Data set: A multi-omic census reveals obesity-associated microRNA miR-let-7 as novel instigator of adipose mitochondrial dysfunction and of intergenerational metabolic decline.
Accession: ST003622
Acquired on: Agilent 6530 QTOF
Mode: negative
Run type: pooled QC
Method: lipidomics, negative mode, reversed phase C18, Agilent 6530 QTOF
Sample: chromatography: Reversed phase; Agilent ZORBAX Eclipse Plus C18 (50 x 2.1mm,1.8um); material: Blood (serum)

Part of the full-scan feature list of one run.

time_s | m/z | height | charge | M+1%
386 | 832.548 | 8.5e3 | 1 | 53
386 | 728.559 | 1.3e4 | 1 | 46
387 | 816.647 | 1.5e4 | 1 | 46
387 | 858.566 | 9.4e3 | 1 | 57
387 | 776.559 | 5.4e4 | 1 | 47
389 | 752.558 | 3.5e4 | 1 | 46
389 | 872.639 | 2.0e4 | 1 | 51
389 | 624.556 | 8.3e3 | 1 | 50
389 | 834.562 | 6.8e3 | 1 | 54
389 | 754.576 | 4.8e3 | - | -
389 | 954.643 | 3.7e3 | 1 | 56
391 | 621.473 | 6.2e3 | 1 | 45
392 | 844.656 | 5.3e3 | - | -
392 | 842.670 | 2.6e4 | 1 | 53
394 | 896.642 | 1.3e4 | 1 | 51
396 | 845.674 | 6.0e4 | 1 | 51
396 | 605.478 | 2.6e4 | 1 | 41
396 | 920.642 | 5.4e3 | 1 | 63
396 | 1009.680 | 4.4e3 | 1 | 61
397 | 927.678 | 1.1e4 | 1 | 56
397 | 778.574 | 1.0e4 | 1 | 53
397 | 948.674 | 3.4e3 | - | -
397 | 866.672 | 1.3e4 | 1 | 59
398 | 806.650 | 1.7e4 | 1 | 57
399 | 860.673 | 3.7e3 | - | -
399 | 882.639 | 4.6e3 | 1 | 58
400 | 800.661 | 2.4e4 | 1 | 54
400 | 768.635 | 1.5e4 | 1 | 52
400 | 828.659 | 1.2e4 | 1 | 55
400 | 910.660 | 3.4e3 | 1 | 58
400 | 1035.695 | 5.2e3 | 1 | 69
401 | 871.690 | 7.2e4 | 1 | 54
401 | 848.646 | 5.4e3 | 1 | 58
401 | 953.692 | 1.2e4 | 1 | 65
404 | 798.647 | 6.3e3 | 1 | 52
404 | 854.671 | 6.3e3 | 1 | 56
405 | 826.676 | 1.7e4 | 1 | 57
405 | 794.650 | 8.1e3 | 1 | 55
407 | 670.598 | 4.8e3 | 1 | 51
407 | 824.660 | 3.4e3 | 1 | 61
408 | 830.668 | 7.4e3 | 1 | 59
409 | 730.574 | 7.3e3 | 1 | 53
411 | 395.389 | 7.2e3 | 1 | 36
411 | 676.586 | 3.5e3 | 1 | 50
412 | 874.663 | 5.8e3 | 1 | 55
418 | 859.688 | 1.0e4 | 1 | 55
419 | 782.651 | 1.3e5 | 1 | 51
419 | 842.672 | 1.0e5 | 1 | 53
419 | 818.627 | 3.8e4 | 1 | 51
419 | 924.675 | 2.8e4 | 1 | 55
419 | 942.641 | 7.7e3 | 1 | 67
419 | 828.657 | 6.6e3 | 1 | 53
419 | 864.653 | 6.0e3 | 1 | 56
419 | 896.644 | 3.9e4 | 1 | 52
419 | 873.687 | 8.9e3 | - | -
419 | 902.694 | 8.9e3 | 1 | 61
419 | 579.393 | 4.6e3 | - | -
421 | 814.677 | 6.2e3 | 1 | 51
422 | 928.705 | 4.3e3 | 1 | 64
423 | 854.671 | 3.8e3 | 1 | 69
423 | 808.667 | 6.8e4 | 1 | 54
423 | 868.687 | 5.2e4 | 1 | 54
423 | 922.660 | 2.0e4 | 1 | 57
423 | 950.690 | 1.5e4 | 1 | 64
423 | 898.692 | 8.8e3 | 1 | 52
423 | 968.650 | 5.2e3 | 1 | 70
424 | 844.654 | 2.6e4 | 1 | 85
424 | 890.669 | 3.5e3 | 1 | 58
424 | 802.575 | 8.5e3 | 1 | 54
426 | 778.576 | 9.7e3 | 1 | 50
426 | 756.590 | 5.2e3 | 1 | 57
428 | 680.616 | 5.2e3 | 1 | 56
429 | 804.590 | 1.1e4 | 1 | 55
429 | 265.148 | 3.4e3 | - | -
430 | 780.590 | 1.5e4 | 1 | 56
431 | 628.543 | 6.9e3 | 1 | 40
431 | 862.595 | 3.6e3 | 1 | 65
431 | 652.587 | 2.1e4 | 1 | 44
432 | 1175.776 | 1.3e4 | 1 | 80
432 | 706.561 | 3.6e3 | - | -
437 | 732.578 | 4.7e3 | 1 | 50
438 | 678.603 | 2.6e4 | 1 | 48
438 | 654.570 | 7.2e3 | 1 | 62
438 | 618.581 | 3.9e3 | 1 | 44
438 | 873.705 | 1.9e4 | 1 | 59
439 | 796.666 | 2.2e4 | 1 | 52
439 | 856.687 | 1.6e4 | 1 | 61
439 | 910.662 | 6.8e3 | 1 | 58
439 | 832.643 | 6.4e3 | 1 | 53
439 | 955.709 | 5.2e3 | 1 | 61
439 | 938.692 | 5.2e3 | 1 | 56
440 | 859.671 | 3.6e3 | 1 | 73
440 | 828.692 | 9.3e3 | 1 | 50
444 | 826.678 | 3.6e3 | 1 | 52
444 | 248.961 | 3.4e3 | - | -
446 | 655.573 | 3.4e3 | - | -
447 | 694.634 | 4.0e3 | 1 | 48
448 | 752.602 | 9.3e3 | 1 | 48
449 | 698.629 | 2.2e4 | 1 | 47
449 | 638.608 | 1.3e4 | 1 | 44
449 | 674.585 | 8.5e3 | 1 | 42
450 | 704.618 | 1.6e4 | 1 | 53
450 | 758.607 | 5.9e3 | 1 | 57
450 | 681.586 | 4.4e3 | - | -
450 | 668.616 | 4.1e3 | - | -
451 | 680.590 | 5.8e3 | - | -
453 | 666.606 | 1.2e4 | 1 | 47
453 | 700.603 | 7.8e3 | 1 | 71
453 | 642.559 | 3.8e3 | 1 | 50
454 | 664.624 | 1.2e4 | 1 | 45
454 | 724.645 | 1.9e4 | 1 | 47
454 | 778.617 | 8.7e3 | 1 | 54
455 | 727.624 | 4.6e3 | - | -
458 | 692.618 | 1.0e4 | 1 | 51
459 | 810.682 | 3.8e4 | 1 | 55
459 | 870.703 | 2.8e4 | 1 | 57
459 | 924.675 | 1.1e4 | 1 | 56
459 | 952.707 | 8.6e3 | 1 | 57
459 | 873.685 | 7.5e3 | 1 | 54
459 | 970.667 | 4.3e3 | 1 | 65
459 | 900.713 | 4.1e3 | 1 | 63
459 | 846.658 | 1.3e4 | 1 | 55
461 | 984.740 | 3.4e3 | 1 | 61
468 | 766.618 | 4.8e3 | 1 | 55
469 | 652.623 | 1.0e4 | 1 | 47
469 | 712.645 | 1.6e4 | 1 | 49
469 | 688.601 | 5.0e3 | - | -
470 | 529.463 | 3.1e5 | 1 | 37
471 | 680.620 | 2.2e5 | 1 | 46
471 | 620.598 | 2.7e4 | 1 | 46
471 | 666.604 | 8.0e3 | 1 | 45
471 | 656.575 | 4.8e4 | 1 | 45
472 | 734.592 | 1.3e4 | 1 | 55
473 | 711.630 | 4.3e3 | - | -
475 | 683.599 | 2.5e4 | - | -
475 | 710.624 | 1.0e4 | - | -
476 | 706.635 | 1.3e5 | 1 | 49
476 | 684.593 | 1.9e4 | 1 | 39
476 | 736.644 | 6.1e3 | 1 | 55
476 | 646.613 | 1.8e4 | 1 | 48
476 | 709.616 | 1.7e4 | - | -
476 | 760.607 | 1.3e4 | 1 | 50
482 | 527.447 | 4.0e4 | 1 | 37
484 | 684.606 | 4.0e3 | - | -
485 | 682.626 | 1.4e4 | 1 | 50
488 | 726.660 | 2.0e4 | 1 | 51
488 | 702.616 | 7.6e3 | 1 | 45
488 | 780.633 | 7.3e3 | 1 | 54
488 | 709.640 | 3.9e3 | - | -
488 | 666.639 | 1.2e4 | 1 | 51
488 | 729.638 | 4.4e3 | 1 | 57
489 | 752.676 | 4.0e3 | - | -
490 | 709.649 | 3.9e3 | - | -
490 | 1012.773 | 3.4e3 | 1 | 74
491 | 697.619 | 6.8e3 | 1 | 49
491 | 694.635 | 4.1e4 | 1 | 45
492 | 670.590 | 1.2e4 | 1 | 44
492 | 634.613 | 6.1e3 | 1 | 39
492 | 748.607 | 5.1e3 | 1 | 53
510 | 708.651 | 8.7e4 | 1 | 51
510 | 648.630 | 1.1e4 | 1 | 52
510 | 762.622 | 1.1e4 | 1 | 51
510 | 684.607 | 2.6e4 | 1 | 46
510 | 711.633 | 1.4e4 | 1 | 49
511 | 738.663 | 4.7e3 | - | -
521 | 724.680 | 4.0e3 | 1 | 57
522 | 711.665 | 3.5e3 | 1 | 37
522 | 722.665 | 3.6e3 | 1 | 54
537 | 738.697 | 5.8e3 | 1 | 54
640 | 775.612 | 3.5e3 | - | -
654 | 155.002 | 3.5e3 | - | -
660 | 305.218 | 3.8e3 | - | -
665 | 283.032 | 3.4e3 | - | -
671 | 265.148 | 5.3e3 | - | -
676 | 305.216 | 5.6e3 | - | -
691 | 382.013 | 3.5e3 | 1 | 31
704 | 155.001 | 3.5e3 | - | -
710 | 283.032 | 3.4e3 | - | -
729 | 288.011 | 3.5e3 | - | -
740 | 305.215 | 4.6e3 | - | -
748 | 305.215 | 4.0e3 | - | -
761 | 288.015 | 3.8e3 | - | -
767 | 321.001 | 3.4e3 | - | -
778 | 288.010 | 4.2e3 | - | -
787 | 288.012 | 4.6e3 | - | -
805 | 288.014 | 4.7e3 | - | -
812 | 288.011 | 5.1e3 | - | -
816 | 288.014 | 5.4e3 | - | -
818 | 288.011 | 5.6e3 | - | -
832 | 288.014 | 5.3e3 | - | -
839 | 447.014 | 3.5e3 | - | -
849 | 288.011 | 5.6e3 | - | -
852 | 283.033 | 3.4e3 | - | -
852 | 447.017 | 3.4e3 | - | -
865 | 447.017 | 3.6e3 | - | -
